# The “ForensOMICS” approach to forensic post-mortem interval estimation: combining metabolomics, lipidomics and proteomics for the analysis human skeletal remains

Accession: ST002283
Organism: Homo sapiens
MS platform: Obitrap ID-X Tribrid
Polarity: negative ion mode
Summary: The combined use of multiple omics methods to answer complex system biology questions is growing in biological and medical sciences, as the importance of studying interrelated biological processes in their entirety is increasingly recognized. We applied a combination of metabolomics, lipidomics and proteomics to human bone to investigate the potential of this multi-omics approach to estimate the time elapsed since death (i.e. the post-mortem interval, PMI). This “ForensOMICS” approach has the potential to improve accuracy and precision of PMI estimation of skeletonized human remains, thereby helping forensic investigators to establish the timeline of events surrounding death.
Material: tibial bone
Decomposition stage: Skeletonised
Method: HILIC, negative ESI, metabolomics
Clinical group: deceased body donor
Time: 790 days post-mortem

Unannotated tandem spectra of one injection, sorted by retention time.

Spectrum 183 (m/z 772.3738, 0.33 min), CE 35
| m/z | rel. int. |
|---|---|
| 100.933 | 545 |
| 102.927 | 318 |
| 103.026 | 351 |
| 110.969 | 384 |
| 115.920 | 871 |
| 130.115 | 422 |
| 131.156 | 448 |
| 158.975 | 999 |
| 234.834 | 692 |
| 235.117 | 593 |
| 247.281 | 503 |
| 415.077 | 699 |
| 749.842 | 639 |

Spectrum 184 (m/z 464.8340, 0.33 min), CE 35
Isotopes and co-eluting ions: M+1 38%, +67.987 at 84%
| m/z | rel. int. |
|---|---|
| 67.891 | 152 |
| 68.922 | 153 |
| 102.937 | 136 |
| 162.960 | 146 |
| 252.074 | 141 |
| 260.294 | 126 |
| 260.872 | 999 |
| 264.722 | 146 |
| 328.860 | 413 |
| 349.411 | 131 |
| 396.849 | 220 |
| 400.752 | 154 |

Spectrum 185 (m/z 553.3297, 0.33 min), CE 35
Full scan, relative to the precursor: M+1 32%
| m/z | rel. int. |
|---|---|
| 100.933 | 538 |
| 157.021 | 386 |
| 158.975 | 999 |
| 279.934 | 417 |
| 340.415 | 346 |
| 493.171 | 356 |

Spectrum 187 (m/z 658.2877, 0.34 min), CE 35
| m/z | rel. int. |
|---|---|
| 100.933 | 137 |
| 107.093 | 78 |
| 110.113 | 78 |
| 117.892 | 70 |
| 226.948 | 82 |
| 375.239 | 143 |
| 400.680 | 79 |
| 462.285 | 164 |
| 480.296 | 999 |
| 506.090 | 74 |
| 612.393 | 514 |

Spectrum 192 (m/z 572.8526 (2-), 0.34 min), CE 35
| m/z | rel. int. |
|---|---|
| 121.012 | 100 |
| 147.296 | 208 |
| 147.305 | 295 |
| 147.315 | 547 |
| 147.324 | 222 |
| 147.333 | 219 |
| 147.661 | 102 |
| 158.263 | 114 |
| 164.926 | 115 |
| 173.406 | 999 |
| 177.915 | 120 |
| 178.249 | 103 |
| 192.062 | 120 |
| 194.719 | 138 |
| 242.942 | 131 |
| 368.892 | 163 |
| 390.092 | 121 |
| 400.837 | 143 |
| 472.095 | 154 |
| 480.297 | 146 |
| 526.337 | 209 |
| 654.147 | 149 |
| 731.719 | 169 |

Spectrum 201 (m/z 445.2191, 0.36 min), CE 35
| m/z | rel. int. |
|---|---|
| 68.995 | 259 |
| 104.954 | 84 |
| 112.985 | 999 |
| 187.217 | 52 |
| 190.876 | 50 |

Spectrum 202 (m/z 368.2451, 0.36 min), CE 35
| m/z | rel. int. |
|---|---|
| 85.039 | 181 |
| 132.842 | 169 |
| 165.027 | 192 |
| 199.045 | 361 |
| 224.076 | 573 |
| 296.097 | 562 |
| 324.092 | 999 |

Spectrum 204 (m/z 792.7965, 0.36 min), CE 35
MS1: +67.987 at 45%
| m/z | rel. int. |
|---|---|
| 104.914 | 406 |
| 107.986 | 419 |
| 110.940 | 438 |
| 185.074 | 696 |
| 206.954 | 861 |
| 222.856 | 748 |
| 226.864 | 695 |
| 248.900 | 925 |
| 267.264 | 760 |
| 316.887 | 980 |
| 317.781 | 858 |
| 452.862 | 999 |
| 455.057 | 918 |
| 541.309 | 903 |
| 574.365 | 909 |
| 717.677 | 854 |

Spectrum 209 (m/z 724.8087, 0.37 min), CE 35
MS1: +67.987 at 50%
| m/z | rel. int. |
|---|---|
| 112.986 | 379 |
| 115.978 | 291 |
| 117.035 | 298 |
| 147.016 | 287 |
| 248.900 | 999 |
| 316.889 | 337 |
| 384.876 | 426 |
| 477.809 | 341 |
| 520.876 | 344 |
| 671.768 | 314 |

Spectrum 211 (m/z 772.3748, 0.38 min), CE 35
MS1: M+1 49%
| m/z | rel. int. |
|---|---|
| 94.058 | 226 |
| 95.932 | 250 |
| 97.951 | 277 |
| 100.933 | 631 |
| 107.057 | 280 |
| 115.920 | 596 |
| 128.843 | 330 |
| 158.975 | 550 |
| 318.705 | 436 |
| 330.654 | 481 |
| 594.381 | 999 |
| 726.479 | 759 |

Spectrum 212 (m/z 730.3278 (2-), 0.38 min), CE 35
| m/z | rel. int. |
|---|---|
| 125.858 | 57 |
| 129.797 | 54 |
| 134.448 | 60 |
| 140.539 | 52 |
| 155.100 | 55 |
| 158.975 | 179 |
| 173.407 | 999 |
| 177.683 | 68 |
| 227.799 | 69 |
| 229.512 | 69 |
| 233.811 | 68 |
| 243.167 | 85 |
| 256.590 | 84 |
| 275.976 | 78 |
| 288.572 | 83 |
| 306.819 | 77 |
| 320.845 | 81 |
| 350.568 | 76 |
| 365.847 | 79 |
| 462.285 | 158 |
| 684.429 | 104 |
| 980.604 | 76 |
| 1018.551 | 82 |

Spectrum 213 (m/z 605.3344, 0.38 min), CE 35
| m/z | rel. int. |
|---|---|
| 100.933 | 999 |
| 103.125 | 203 |
| 115.920 | 422 |
| 158.975 | 613 |
| 160.176 | 188 |
| 318.309 | 182 |
| 387.201 | 179 |
| 431.402 | 202 |
| 469.408 | 194 |
| 540.395 | 211 |

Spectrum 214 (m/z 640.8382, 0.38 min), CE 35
| m/z | rel. int. |
|---|---|
| 101.531 | 126 |
| 103.616 | 137 |
| 147.278 | 135 |
| 147.287 | 176 |
| 147.295 | 227 |
| 147.305 | 280 |
| 147.314 | 744 |
| 147.324 | 308 |
| 147.332 | 293 |
| 147.340 | 152 |
| 173.409 | 999 |
| 195.609 | 145 |
| 244.397 | 150 |
| 244.470 | 156 |
| 400.859 | 144 |
| 543.574 | 154 |
| 597.985 | 174 |

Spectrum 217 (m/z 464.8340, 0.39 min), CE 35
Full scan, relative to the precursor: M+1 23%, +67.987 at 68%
| m/z | rel. int. |
|---|---|
| 122.118 | 171 |
| 190.127 | 213 |
| 260.872 | 999 |
| 260.967 | 216 |
| 328.859 | 437 |
| 349.232 | 193 |

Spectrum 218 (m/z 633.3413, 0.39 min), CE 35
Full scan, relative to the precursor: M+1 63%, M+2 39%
| m/z | rel. int. |
|---|---|
| 89.084 | 798 |
| 397.819 | 999 |
| 404.490 | 780 |

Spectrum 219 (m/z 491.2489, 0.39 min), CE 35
| m/z | rel. int. |
|---|---|
| 86.004 | 62 |
| 98.902 | 64 |
| 100.933 | 999 |
| 115.920 | 418 |
| 140.013 | 58 |
| 158.975 | 641 |
| 164.170 | 57 |
| 309.101 | 63 |

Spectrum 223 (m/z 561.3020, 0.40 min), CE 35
| m/z | rel. int. |
|---|---|
| 91.064 | 505 |
| 100.007 | 492 |
| 111.060 | 458 |
| 112.985 | 999 |
| 246.177 | 575 |
| 288.935 | 549 |
| 310.375 | 589 |
| 318.098 | 540 |
| 483.163 | 592 |

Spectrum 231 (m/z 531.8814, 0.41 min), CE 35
| m/z | rel. int. |
|---|---|
| 97.910 | 234 |
| 158.963 | 210 |
| 161.186 | 255 |
| 163.028 | 206 |
| 184.113 | 207 |
| 221.857 | 246 |
| 260.872 | 999 |
| 328.859 | 458 |
| 396.847 | 872 |
| 402.428 | 224 |
| 450.351 | 242 |
| 506.049 | 224 |

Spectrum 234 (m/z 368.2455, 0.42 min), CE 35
| m/z | rel. int. |
|---|---|
| 62.095 | 133 |
| 78.042 | 147 |
| 88.055 | 152 |
| 171.932 | 165 |
| 199.045 | 201 |
| 224.076 | 550 |
| 243.884 | 195 |
| 268.066 | 210 |
| 296.097 | 455 |
| 308.025 | 168 |
| 324.092 | 999 |
| 340.935 | 153 |

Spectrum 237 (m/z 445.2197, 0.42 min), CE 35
| m/z | rel. int. |
|---|---|
| 68.995 | 332 |
| 98.100 | 61 |
| 104.953 | 83 |
| 112.985 | 999 |
| 150.851 | 70 |
| 203.996 | 60 |
| 217.820 | 58 |
| 379.337 | 75 |
| 381.033 | 65 |
| 382.458 | 56 |

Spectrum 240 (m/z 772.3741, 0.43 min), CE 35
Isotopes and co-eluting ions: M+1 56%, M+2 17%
| m/z | rel. int. |
|---|---|
| 92.862 | 190 |
| 98.049 | 229 |
| 100.933 | 662 |
| 113.106 | 239 |
| 115.920 | 583 |
| 119.023 | 235 |
| 119.850 | 244 |
| 119.896 | 269 |
| 135.063 | 293 |
| 154.973 | 346 |
| 158.975 | 999 |
| 169.901 | 307 |
| 178.059 | 354 |
| 245.783 | 380 |
| 402.115 | 382 |
| 495.381 | 380 |
| 509.302 | 387 |

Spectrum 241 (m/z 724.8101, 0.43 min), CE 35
| m/z | rel. int. |
|---|---|
| 248.901 | 999 |
| 296.030 | 306 |
| 311.201 | 268 |
| 316.888 | 550 |
| 384.875 | 372 |
| 387.770 | 302 |
| 425.964 | 316 |
| 444.775 | 298 |
| 452.864 | 424 |

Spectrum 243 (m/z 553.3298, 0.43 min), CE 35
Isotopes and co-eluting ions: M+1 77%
| m/z | rel. int. |
|---|---|
| 76.058 | 409 |
| 100.933 | 743 |
| 109.998 | 366 |
| 158.975 | 999 |
| 462.547 | 540 |
| 510.949 | 435 |

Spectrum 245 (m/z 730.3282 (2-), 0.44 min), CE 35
| m/z | rel. int. |
|---|---|
| 125.947 | 93 |
| 142.105 | 92 |
| 144.159 | 114 |
| 158.975 | 311 |
| 160.464 | 111 |
| 173.405 | 999 |
| 200.558 | 160 |
| 241.237 | 147 |
| 266.696 | 123 |
| 270.162 | 114 |
| 297.103 | 137 |
| 371.516 | 141 |
| 384.219 | 125 |
| 405.544 | 125 |
| 456.037 | 137 |
| 462.285 | 164 |
| 524.094 | 138 |
| 552.334 | 297 |
| 591.265 | 151 |
| 594.382 | 169 |
| 618.952 | 151 |
| 684.430 | 540 |
| 1446.065 | 158 |

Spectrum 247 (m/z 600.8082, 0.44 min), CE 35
| m/z | rel. int. |
|---|---|
| 102.921 | 429 |
| 113.060 | 375 |
| 260.873 | 999 |
| 316.034 | 426 |
| 316.320 | 501 |
| 396.847 | 540 |

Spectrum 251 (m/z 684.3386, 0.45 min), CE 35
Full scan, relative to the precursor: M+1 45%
| m/z | rel. int. |
|---|---|
| 84.054 | 599 |
| 112.985 | 999 |
| 235.991 | 711 |
| 538.324 | 610 |
| 595.362 | 704 |
| 654.271 | 611 |

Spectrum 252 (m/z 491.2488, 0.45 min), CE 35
| m/z | rel. int. |
|---|---|
| 71.009 | 82 |
| 99.925 | 91 |
| 100.933 | 999 |
| 115.920 | 542 |
| 158.975 | 831 |
| 331.266 | 98 |
| 357.216 | 69 |
| 409.298 | 78 |

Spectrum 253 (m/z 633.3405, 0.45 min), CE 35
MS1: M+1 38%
| m/z | rel. int. |
|---|---|
| 99.173 | 228 |
| 109.269 | 215 |
| 126.479 | 206 |
| 147.292 | 466 |
| 147.301 | 257 |
| 147.310 | 999 |
| 147.320 | 610 |
| 147.328 | 335 |
| 147.339 | 352 |
| 151.041 | 202 |
| 168.291 | 222 |
| 170.297 | 195 |
| 173.065 | 237 |
| 173.401 | 686 |
| 173.411 | 945 |
| 181.367 | 199 |
| 202.623 | 217 |
| 274.564 | 217 |
| 615.672 | 225 |

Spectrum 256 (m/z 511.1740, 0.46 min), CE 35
| m/z | rel. int. |
|---|---|
| 102.956 | 454 |
| 121.882 | 232 |
| 237.835 | 324 |
| 238.931 | 383 |
| 248.130 | 276 |
| 315.266 | 218 |
| 330.155 | 251 |
| 333.073 | 999 |
| 465.169 | 738 |

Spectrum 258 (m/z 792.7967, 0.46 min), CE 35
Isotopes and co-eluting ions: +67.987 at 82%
| m/z | rel. int. |
|---|---|
| 128.909 | 627 |
| 140.907 | 649 |
| 143.027 | 583 |
| 171.954 | 689 |
| 207.953 | 879 |
| 242.955 | 747 |
| 262.959 | 850 |
| 312.673 | 802 |
| 316.885 | 999 |
| 392.861 | 827 |
| 405.973 | 851 |
| 550.096 | 842 |
| 552.007 | 891 |

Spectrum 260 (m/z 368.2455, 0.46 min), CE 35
| m/z | rel. int. |
|---|---|
| 97.942 | 181 |
| 224.076 | 317 |
| 296.098 | 536 |
| 324.092 | 999 |
| 339.822 | 227 |

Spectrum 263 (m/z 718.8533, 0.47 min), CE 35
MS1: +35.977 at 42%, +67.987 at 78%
| m/z | rel. int. |
|---|---|
| 114.972 | 380 |
| 174.956 | 999 |
| 339.856 | 369 |
| 378.917 | 375 |
| 410.862 | 420 |
| 623.294 | 407 |

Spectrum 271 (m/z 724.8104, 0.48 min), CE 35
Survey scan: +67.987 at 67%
| m/z | rel. int. |
|---|---|
| 112.986 | 637 |
| 228.991 | 382 |
| 248.900 | 999 |
| 260.004 | 386 |
| 272.756 | 356 |
| 294.327 | 423 |
| 316.889 | 635 |
| 332.256 | 334 |
| 354.257 | 357 |
| 384.937 | 430 |
| 436.121 | 335 |
| 452.867 | 700 |
| 520.854 | 421 |

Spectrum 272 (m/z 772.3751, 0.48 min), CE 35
| m/z | rel. int. |
|---|---|
| 101.098 | 310 |
| 109.096 | 385 |
| 110.963 | 289 |
| 115.920 | 575 |
| 143.078 | 382 |
| 158.975 | 999 |
| 213.916 | 432 |
| 219.999 | 493 |
| 337.168 | 467 |
| 338.053 | 459 |
| 462.283 | 494 |

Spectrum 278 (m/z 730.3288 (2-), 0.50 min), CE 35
| m/z | rel. int. |
|---|---|
| 158.975 | 288 |
| 173.401 | 999 |
| 173.411 | 931 |
| 189.553 | 165 |
| 211.212 | 126 |
| 256.430 | 155 |
| 263.491 | 165 |
| 265.118 | 137 |
| 271.847 | 141 |
| 293.085 | 165 |
| 300.736 | 155 |
| 341.046 | 148 |
| 367.113 | 161 |
| 389.548 | 161 |
| 426.757 | 169 |
| 552.332 | 199 |
| 594.383 | 309 |
| 640.361 | 206 |
| 683.480 | 186 |
| 684.434 | 427 |
| 756.185 | 192 |

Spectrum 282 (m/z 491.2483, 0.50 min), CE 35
| m/z | rel. int. |
|---|---|
| 90.128 | 79 |
| 100.933 | 922 |
| 115.920 | 532 |
| 128.969 | 84 |
| 158.975 | 999 |
| 300.247 | 96 |
| 331.266 | 91 |
| 379.893 | 86 |
| 414.047 | 98 |
| 441.136 | 84 |
| 445.354 | 100 |
| 462.554 | 96 |

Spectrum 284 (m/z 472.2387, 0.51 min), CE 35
| m/z | rel. int. |
|---|---|
| 134.997 | 783 |
| 176.068 | 757 |
| 253.057 | 861 |
| 366.792 | 999 |

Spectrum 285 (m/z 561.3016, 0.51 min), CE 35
| m/z | rel. int. |
|---|---|
| 110.938 | 424 |
| 112.985 | 999 |
| 141.188 | 519 |
| 212.269 | 421 |
| 285.144 | 467 |
| 409.791 | 474 |
| 482.766 | 507 |
| 535.161 | 429 |

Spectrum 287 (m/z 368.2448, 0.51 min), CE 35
| m/z | rel. int. |
|---|---|
| 83.101 | 174 |
| 158.835 | 157 |
| 199.045 | 268 |
| 218.180 | 159 |
| 224.076 | 574 |
| 279.214 | 191 |
| 283.196 | 170 |
| 287.990 | 183 |
| 296.097 | 365 |
| 324.092 | 999 |
| 340.092 | 179 |

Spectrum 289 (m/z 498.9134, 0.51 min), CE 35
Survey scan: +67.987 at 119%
| m/z | rel. int. |
|---|---|
| 75.031 | 750 |
| 98.103 | 738 |
| 226.964 | 999 |
| 260.952 | 740 |
| 441.266 | 737 |
